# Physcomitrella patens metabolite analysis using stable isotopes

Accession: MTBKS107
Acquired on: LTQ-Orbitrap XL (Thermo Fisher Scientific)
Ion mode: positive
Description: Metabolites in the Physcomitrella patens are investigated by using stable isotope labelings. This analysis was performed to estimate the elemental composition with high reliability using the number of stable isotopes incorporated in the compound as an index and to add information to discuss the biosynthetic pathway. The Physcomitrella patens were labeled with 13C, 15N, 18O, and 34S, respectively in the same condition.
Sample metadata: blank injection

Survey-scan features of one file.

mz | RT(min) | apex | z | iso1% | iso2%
404.301 | 33.39 | 3.0e3 | - | - | -
351.238 | 33.44 | 4.8e3 | - | - | -
442.293 | 33.44 | 3.5e3 | - | - | -
280.248 | 33.48 | 9.0e3 | - | - | -
396.296 | 33.48 | 8.0e3 | - | - | -
235.190 | 33.48 | 6.1e3 | - | - | -
151.112 | 33.48 | 3.7e3 | - | - | -
267.159 | 33.52 | 7.7e3 | - | - | -
479.305 | 33.52 | 5.5e3 | - | - | -
568.333 | 33.52 | 3.7e3 | - | - | -
343.175 | 33.52 | 3.6e3 | - | - | -
548.379 | 33.52 | 3.6e3 | - | - | -
125.096 | 33.52 | 3.4e3 | - | - | -
530.333 | 33.52 | 3.4e3 | - | - | -
259.154 | 33.57 | 3.3e3 | - | - | -
273.133 | 33.57 | 3.0e3 | - | - | -
284.961 | 33.61 | 8.5e3 | - | - | -
286.958 | 33.61 | 8.4e3 | - | - | -
157.122 | 33.61 | 3.0e3 | - | - | -
835.534 | 33.61 | 2.9e3 | - | - | -
256.264 | 33.65 | 9.4e3 | - | - | -
144.982 | 33.70 | 5.7e3 | - | - | -
389.273 | 33.70 | 4.8e3 | - | - | -
169.977 | 33.70 | 3.4e3 | - | - | -
507.336 | 33.70 | 3.0e3 | - | - | -
403.233 | 33.74 | 3.6e3 | - | - | -
433.299 | 33.74 | 3.1e3 | - | - | -
232.980 | 33.78 | 1.1e4 | - | - | -
200.074 | 33.78 | 1.0e4 | - | - | -
191.164 | 33.78 | 9.1e3 | - | - | -
610.380 | 33.78 | 3.2e3 | - | - | -
521.315 | 33.78 | 3.0e3 | - | - | -
280.212 | 33.83 | 4.0e3 | - | - | -
276.217 | 33.83 | 3.5e3 | - | - | -
239.164 | 33.87 | 8.7e3 | - | - | -
149.045 | 33.87 | 6.7e3 | - | - | -
209.048 | 33.87 | 4.4e3 | - | - | -
313.165 | 33.87 | 4.2e3 | - | - | -
410.238 | 33.87 | 4.1e3 | - | - | -
396.223 | 33.87 | 4.1e3 | - | - | -
